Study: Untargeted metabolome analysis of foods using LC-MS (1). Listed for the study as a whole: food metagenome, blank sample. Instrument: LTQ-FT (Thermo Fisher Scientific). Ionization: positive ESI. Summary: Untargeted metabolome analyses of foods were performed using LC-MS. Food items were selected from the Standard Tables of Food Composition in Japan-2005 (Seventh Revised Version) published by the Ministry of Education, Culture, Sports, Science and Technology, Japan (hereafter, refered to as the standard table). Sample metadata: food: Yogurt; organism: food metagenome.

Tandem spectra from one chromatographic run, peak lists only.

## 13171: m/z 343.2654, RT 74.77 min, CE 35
BEGIN PEAKS
  325.226[1000]
END PEAKS

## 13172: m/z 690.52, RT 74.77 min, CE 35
BEGIN PEAKS
  269.202[265]
  334.881[205]
  343.240[134]
  456.103[115]
  522.195[175]
  532.534[372]
  607.349[1000]
  645.641[142]
  672.066[410]
  673.319[106]
END PEAKS

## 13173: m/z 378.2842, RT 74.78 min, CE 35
BEGIN PEAKS
  138.955[219]
  144.919[161]
  149.030[173]
  151.139[209]
  155.120[259]
  213.241[140]
  219.199[201]
  249.052[130]
  255.113[124]
  261.288[127]
  288.940[152]
  298.252[196]
  306.332[142]
  309.252[142]
  324.657[106]
  343.114[423]
  360.012[879]
  361.085[1000]
END PEAKS

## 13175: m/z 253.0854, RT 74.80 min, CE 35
BEGIN PEAKS
  151.058[937]
  151.956[213]
  154.854[76]
  164.911[73]
  182.236[114]
  183.204[146]
  186.104[148]
  191.089[45]
  197.072[282]
  210.176[50]
  217.045[132]
  226.216[40]
  235.231[1000]
  236.285[43]
  238.038[232]
END PEAKS

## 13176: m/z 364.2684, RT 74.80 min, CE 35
BEGIN PEAKS
  137.978[57]
  155.156[116]
  191.168[70]
  200.795[56]
  203.251[57]
  236.187[133]
  237.053[169]
  263.042[121]
  275.109[104]
  305.162[1000]
  322.310[95]
  346.205[635]
  347.140[288]
END PEAKS

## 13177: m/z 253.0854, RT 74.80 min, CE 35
BEGIN PEAKS
  133.151[122]
  135.094[85]
  143.993[95]
  151.093[1000]
  168.020[121]
  170.036[138]
  171.920[73]
  179.977[67]
  182.181[59]
  191.074[101]
  196.143[71]
  207.115[97]
  211.142[95]
  214.863[96]
  235.898[685]
  238.291[140]
  239.220[69]
  240.247[75]
END PEAKS

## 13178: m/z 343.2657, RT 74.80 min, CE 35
BEGIN PEAKS
  307.359[31]
  325.269[1000]
END PEAKS

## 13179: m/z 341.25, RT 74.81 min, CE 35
BEGIN PEAKS
  134.939[30]
  247.295[33]
  305.100[36]
  323.380[1000]
END PEAKS

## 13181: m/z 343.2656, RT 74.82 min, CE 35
BEGIN PEAKS
  325.236[1000]
END PEAKS

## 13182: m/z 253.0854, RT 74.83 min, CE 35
BEGIN PEAKS
  150.992[1000]
  151.971[655]
  152.932[47]
  175.831[45]
  178.215[66]
  183.978[154]
  185.127[516]
  192.175[115]
  194.218[90]
  197.201[67]
  213.015[86]
  225.171[106]
  226.179[322]
  237.898[84]
  239.304[38]
END PEAKS

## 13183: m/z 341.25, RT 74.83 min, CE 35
BEGIN PEAKS
  247.243[46]
  305.366[50]
  323.325[1000]
END PEAKS

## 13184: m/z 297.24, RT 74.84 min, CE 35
BEGIN PEAKS
  139.006[51]
  197.219[48]
  209.099[31]
  237.272[51]
  239.245[149]
  251.205[37]
  261.157[34]
  279.200[1000]
END PEAKS

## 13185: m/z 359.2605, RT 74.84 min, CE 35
BEGIN PEAKS
  156.822[263]
  207.203[154]
  213.197[91]
  215.147[80]
  222.937[154]
  225.039[280]
  235.155[121]
  241.244[81]
  270.917[109]
  275.315[171]
  291.855[94]
  306.335[71]
  309.232[69]
  311.089[216]
  324.995[125]
  329.381[136]
  342.147[1000]
  343.069[892]
END PEAKS

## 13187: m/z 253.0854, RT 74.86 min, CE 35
BEGIN PEAKS
  104.880[36]
  114.010[102]
  118.959[62]
  123.121[99]
  129.125[138]
  149.996[122]
  151.055[1000]
  151.851[706]
  177.145[54]
  179.107[129]
  192.849[44]
  195.216[118]
  197.034[198]
  207.053[41]
  211.079[74]
  235.142[510]
  236.190[387]
  239.280[141]
END PEAKS

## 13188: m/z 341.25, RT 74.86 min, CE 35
BEGIN PEAKS
  135.048[33]
  167.088[35]
  197.078[37]
  213.079[41]
  242.929[34]
  245.234[48]
  299.338[57]
  304.992[49]
  311.727[49]
  323.317[1000]
END PEAKS

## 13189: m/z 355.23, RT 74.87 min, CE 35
BEGIN PEAKS
  132.878[33]
  157.115[46]
  289.336[50]
  313.723[402]
  318.918[61]
  327.704[36]
  337.233[1000]
END PEAKS

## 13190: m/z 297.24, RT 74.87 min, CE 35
BEGIN PEAKS
  182.822[32]
  237.198[34]
  239.234[107]
  279.229[1000]
END PEAKS

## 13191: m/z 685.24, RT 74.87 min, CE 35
BEGIN PEAKS
  343.063[581]
  391.358[258]
  417.088[144]
  555.688[120]
  597.487[586]
  598.521[221]
  636.659[349]
  649.197[1000]
  667.326[453]
END PEAKS

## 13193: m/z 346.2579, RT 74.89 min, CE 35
BEGIN PEAKS
  111.054[291]
  171.209[345]
  179.147[475]
  197.234[265]
  211.228[273]
  223.206[626]
  235.101[321]
  239.226[219]
  241.046[467]
  253.145[478]
  275.167[1000]
  293.242[540]
  296.969[921]
  309.929[681]
  311.162[519]
  315.215[504]
  327.826[514]
  329.316[898]
END PEAKS

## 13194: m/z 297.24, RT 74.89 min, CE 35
BEGIN PEAKS
  152.916[30]
  182.880[39]
  211.009[38]
  237.111[40]
  239.114[136]
  261.092[45]
  279.273[1000]
END PEAKS

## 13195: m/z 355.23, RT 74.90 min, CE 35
BEGIN PEAKS
  337.275[1000]
END PEAKS

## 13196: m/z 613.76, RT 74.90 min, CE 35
BEGIN PEAKS
  324.835[247]
  347.135[136]
  373.348[66]
  440.298[1000]
  458.057[115]
  518.340[782]
  535.348[223]
  539.254[228]
  557.171[133]
  577.324[92]
  595.133[140]
  596.325[403]
END PEAKS

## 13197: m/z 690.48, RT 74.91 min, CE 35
BEGIN PEAKS
  287.097[361]
  304.279[324]
  343.293[449]
  367.297[593]
  397.322[240]
  544.254[397]
  549.586[859]
  577.242[549]
  600.228[590]
  608.666[371]
  615.039[304]
  617.233[310]
  630.612[231]
  646.643[265]
  653.507[394]
  658.285[486]
  672.268[1000]
  678.689[461]
END PEAKS

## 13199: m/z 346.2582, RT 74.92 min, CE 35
BEGIN PEAKS
  168.866[104]
  217.191[111]
  223.055[160]
  233.160[113]
  239.247[136]
  241.064[206]
  251.195[208]
  253.320[115]
  275.242[507]
  279.177[337]
  293.167[473]
  297.063[283]
  300.864[120]
  310.187[343]
  310.871[494]
  315.022[138]
  328.219[1000]
  329.099[250]
END PEAKS

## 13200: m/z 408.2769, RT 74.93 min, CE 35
BEGIN PEAKS
  133.034[87]
  157.048[383]
  183.162[151]
  189.182[256]
  219.075[149]
  239.105[124]
  261.301[87]
  265.229[176]
  279.172[278]
  337.371[344]
  355.064[1000]
  356.969[163]
  357.861[228]
  358.913[110]
  372.819[315]
  381.414[110]
  391.471[118]
  399.672[261]
END PEAKS

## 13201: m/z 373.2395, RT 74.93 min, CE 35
BEGIN PEAKS
  130.918[42]
  185.042[56]
  201.082[35]
  223.075[31]
  229.270[31]
  257.178[100]
  261.319[32]
  273.223[88]
  277.246[73]
  279.138[208]
  281.348[160]
  297.341[47]
  299.298[64]
  301.154[41]
  327.217[88]
  337.086[105]
  341.989[42]
  355.244[1000]
END PEAKS

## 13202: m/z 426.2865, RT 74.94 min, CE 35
BEGIN PEAKS
  151.085[158]
  166.917[360]
  215.013[122]
  240.302[413]
  244.072[325]
  271.176[139]
  286.169[256]
  294.180[414]
  307.078[99]
  338.351[150]
  341.289[115]
  367.430[57]
  383.751[174]
  408.014[1000]
  408.750[422]
  409.378[435]
  412.201[268]
END PEAKS

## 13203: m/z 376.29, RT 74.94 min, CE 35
BEGIN PEAKS
  138.168[82]
  139.046[103]
  162.023[233]
  203.144[71]
  215.077[72]
  224.953[93]
  227.199[408]
  233.067[58]
  237.135[73]
  290.775[116]
  312.952[178]
  332.374[109]
  335.004[125]
  341.199[1000]
  345.174[200]
  346.336[135]
  359.225[376]
  367.323[258]
END PEAKS

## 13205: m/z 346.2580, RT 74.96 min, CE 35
BEGIN PEAKS
  147.163[113]
  151.149[70]
  155.025[184]
  169.191[72]
  215.200[59]
  219.220[85]
  223.039[64]
  227.028[132]
  241.293[213]
  257.146[103]
  275.291[696]
  279.323[335]
  293.313[484]
  295.036[68]
  297.077[129]
  315.193[75]
  328.361[1000]
  329.324[413]
END PEAKS

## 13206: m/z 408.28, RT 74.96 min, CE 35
BEGIN PEAKS
  123.159[36]
  155.064[36]
  176.959[54]
  214.162[46]
  228.993[59]
  259.118[52]
  265.204[124]
  322.243[35]
  337.311[106]
  339.916[57]
  341.308[183]
  355.187[127]
  359.222[145]
  364.320[163]
  372.856[135]
  390.451[1000]
  406.015[62]
END PEAKS

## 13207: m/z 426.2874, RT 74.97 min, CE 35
BEGIN PEAKS
  194.942[123]
  215.207[83]
  267.152[104]
  270.006[194]
  287.313[109]
  307.262[1000]
  326.268[340]
  357.132[110]
  373.247[107]
  385.201[120]
  389.220[186]
  391.196[107]
  395.326[187]
  407.393[150]
  408.395[850]
  409.460[397]
  411.437[217]
  417.007[152]
END PEAKS

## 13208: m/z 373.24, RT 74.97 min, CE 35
BEGIN PEAKS
  191.078[79]
  227.094[32]
  239.233[38]
  243.307[96]
  260.021[55]
  268.944[39]
  281.298[302]
  282.272[66]
  299.207[60]
  302.902[39]
  304.116[46]
  309.016[31]
  324.297[56]
  327.061[100]
  329.180[53]
  337.233[113]
  354.721[187]
  355.352[1000]
END PEAKS

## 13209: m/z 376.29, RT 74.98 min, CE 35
BEGIN PEAKS
  136.875[105]
  209.028[126]
  243.214[93]
  249.006[170]
  250.824[324]
  272.010[93]
  286.701[102]
  290.360[254]
  300.907[96]
  304.281[490]
  325.405[124]
  327.332[442]
  334.885[203]
  340.912[1000]
  345.112[343]
  346.345[159]
  358.367[940]
  359.183[609]
END PEAKS

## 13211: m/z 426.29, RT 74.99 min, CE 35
BEGIN PEAKS
  133.163[154]
  169.161[571]
  201.145[141]
  210.993[181]
  239.120[231]
  295.057[243]
  307.312[1000]
  307.998[442]
  340.186[173]
  343.325[150]
  367.282[274]
  372.950[209]
  380.290[403]
  385.070[155]
  395.908[143]
  408.337[442]
  411.408[267]
  417.404[316]
END PEAKS

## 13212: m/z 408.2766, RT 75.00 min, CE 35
BEGIN PEAKS
  128.925[96]
  135.151[81]
  157.149[125]
  202.807[82]
  213.149[67]
  251.159[358]
  255.293[123]
  311.661[108]
  323.249[99]
  337.088[181]
  342.935[71]
  354.401[72]
  355.265[139]
  359.293[108]
  361.719[111]
  372.741[426]
  390.285[1000]
  391.341[305]
END PEAKS

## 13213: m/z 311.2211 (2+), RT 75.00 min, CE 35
BEGIN PEAKS
  253.273[35]
  275.265[71]
  293.250[1000]
END PEAKS

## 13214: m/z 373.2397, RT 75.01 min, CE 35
BEGIN PEAKS
  111.134[59]
  170.993[308]
  185.087[103]
  187.127[72]
  254.266[104]
  265.165[221]
  273.120[69]
  279.190[83]
  283.076[249]
  299.240[104]
  300.947[49]
  309.356[78]
  337.375[279]
  339.269[76]
  342.308[193]
  355.275[1000]
  356.206[119]
  358.214[193]
END PEAKS

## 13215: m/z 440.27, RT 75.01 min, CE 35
BEGIN PEAKS
  137.155[155]
  152.958[107]
  179.021[127]
  198.934[132]
  246.940[114]
  275.210[209]
  283.943[183]
  314.150[185]
  350.108[132]
  353.365[588]
  366.021[303]
  379.420[97]
  380.275[160]
  405.396[245]
  409.087[254]
  411.856[202]
  422.182[1000]
  423.281[277]
END PEAKS

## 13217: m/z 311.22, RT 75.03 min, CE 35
BEGIN PEAKS
  251.229[37]
  265.111[67]
  293.169[1000]
END PEAKS

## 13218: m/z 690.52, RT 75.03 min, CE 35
BEGIN PEAKS
  378.221[498]
  380.204[498]
  406.428[1000]
  497.578[83]
  543.559[185]
  652.688[855]
  653.834[55]
  663.911[271]
  669.131[254]
  673.251[528]
END PEAKS

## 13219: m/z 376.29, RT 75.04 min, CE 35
BEGIN PEAKS
  135.007[139]
  167.182[109]
  179.025[131]
  270.193[111]
  295.186[118]
  307.359[142]
  313.221[230]
  315.021[227]
  316.048[132]
  327.277[597]
  330.371[115]
  332.274[109]
  334.777[200]
  341.151[683]
  344.665[189]
  358.313[1000]
  359.123[642]
  360.128[308]
END PEAKS

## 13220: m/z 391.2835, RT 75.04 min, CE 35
BEGIN PEAKS
  139.024[94]
  148.977[798]
  149.839[342]
  150.939[236]
  166.816[491]
  173.097[215]
  177.120[358]
  183.134[202]
  227.157[119]
  260.902[184]
  279.166[410]
  280.045[1000]
  329.073[286]
  343.069[489]
  350.898[83]
  364.294[74]
  374.419[466]
  375.210[105]
END PEAKS

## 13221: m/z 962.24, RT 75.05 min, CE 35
BEGIN PEAKS
  500.188[944]
  715.442[306]
  879.795[407]
  937.803[1000]
  944.761[701]
END PEAKS

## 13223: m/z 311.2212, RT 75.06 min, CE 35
BEGIN PEAKS
  193.103[31]
  253.097[63]
  275.279[125]
  293.180[1000]
END PEAKS

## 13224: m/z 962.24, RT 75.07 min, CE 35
BEGIN PEAKS
  480.041[1000]
END PEAKS

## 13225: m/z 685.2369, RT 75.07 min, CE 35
BEGIN PEAKS
  343.803[143]
  395.373[157]
  604.382[315]
  605.585[201]
  625.534[249]
  643.697[1000]
END PEAKS

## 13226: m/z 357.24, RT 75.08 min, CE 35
BEGIN PEAKS
  311.066[46]
  339.330[1000]
END PEAKS

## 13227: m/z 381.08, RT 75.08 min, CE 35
BEGIN PEAKS
  167.857[135]
  239.250[73]
  249.183[69]
  253.158[263]
  257.949[168]
  289.965[125]
  303.061[133]
  305.846[212]
  307.286[151]
  336.076[67]
  346.361[212]
  348.387[98]
  363.238[1000]
  363.870[86]
END PEAKS

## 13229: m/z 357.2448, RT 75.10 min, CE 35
BEGIN PEAKS
  225.227[37]
  251.280[246]
  262.330[30]
  265.280[79]
  273.309[41]
  291.081[33]
  323.185[159]
  341.310[1000]
END PEAKS

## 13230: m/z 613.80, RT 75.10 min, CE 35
BEGIN PEAKS
  267.231[175]
  361.255[408]
  393.015[111]
  409.434[280]
  461.524[209]
  507.095[374]
  513.336[283]
  546.709[185]
  551.112[137]
  553.425[117]
  568.053[631]
  577.158[125]
  595.221[680]
  596.231[1000]
  597.265[316]
END PEAKS

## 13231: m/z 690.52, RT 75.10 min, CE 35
BEGIN PEAKS
  236.945[406]
  403.077[313]
  468.710[341]
  672.460[1000]
  673.590[938]
END PEAKS

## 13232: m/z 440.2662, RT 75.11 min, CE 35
BEGIN PEAKS
  153.158[294]
  266.771[717]
  281.191[381]
  282.325[140]
  366.443[943]
  373.350[617]
  382.186[544]
  399.169[170]
  409.292[1000]
  421.405[626]
  422.292[720]
  431.368[529]
END PEAKS

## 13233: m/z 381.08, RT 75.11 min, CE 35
BEGIN PEAKS
  131.906[47]
  152.045[35]
  180.925[62]
  182.976[52]
  211.085[65]
  224.975[156]
  238.105[77]
  250.281[40]
  250.993[151]
  263.101[112]
  303.977[35]
  307.118[113]
  319.184[60]
  336.300[296]
  340.119[76]
  363.263[1000]
  364.350[60]
  371.725[38]
END PEAKS

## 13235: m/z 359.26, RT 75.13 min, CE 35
BEGIN PEAKS
  247.157[39]
  251.280[185]
  265.241[68]
  315.072[33]
  323.122[72]
  341.263[1000]
  349.932[38]
END PEAKS

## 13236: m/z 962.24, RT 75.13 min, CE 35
BEGIN PEAKS
  553.465[178]
  739.970[393]
  804.561[1000]
  874.092[259]
  943.966[496]
END PEAKS

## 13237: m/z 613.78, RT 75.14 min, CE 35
BEGIN PEAKS
  295.062[451]
  302.068[732]
  310.952[129]
  314.367[155]
  405.209[458]
  415.210[470]
  433.035[479]
  455.381[167]
  524.816[364]
  527.209[271]
  567.857[354]
  582.536[303]
  595.978[254]
  604.419[1000]
END PEAKS

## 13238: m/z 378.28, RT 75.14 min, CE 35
BEGIN PEAKS
  117.111[47]
  122.903[122]
  165.152[40]
  181.018[56]
  199.020[32]
  232.946[118]
  257.169[99]
  289.055[106]
  291.136[44]
  291.957[190]
  296.361[49]
  329.046[89]
  336.312[51]
  360.126[399]
  361.159[1000]
END PEAKS

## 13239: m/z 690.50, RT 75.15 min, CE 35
BEGIN PEAKS
  336.077[167]
  515.794[448]
  548.217[129]
  589.219[511]
  596.358[65]
  614.884[86]
  652.188[340]
  653.450[1000]
  672.627[426]
  673.383[282]
END PEAKS

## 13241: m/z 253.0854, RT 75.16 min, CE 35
BEGIN PEAKS
  76.901[39]
  123.102[78]
  151.007[1000]
  151.896[186]
  155.153[49]
  164.968[88]
  185.141[67]
  194.024[40]
  197.069[91]
  198.979[31]
  217.170[155]
  225.098[259]
  235.141[638]
  238.187[150]
END PEAKS

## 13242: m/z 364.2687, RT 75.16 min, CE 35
BEGIN PEAKS
  135.149[78]
  139.048[155]
  147.089[55]
  157.033[69]
  161.059[65]
  209.214[116]
  221.054[109]
  254.970[55]
  269.074[98]
  278.885[55]
  295.226[298]
  305.283[516]
  307.284[73]
  315.065[151]
  319.330[83]
  334.362[98]
  346.075[1000]
  347.112[650]
END PEAKS
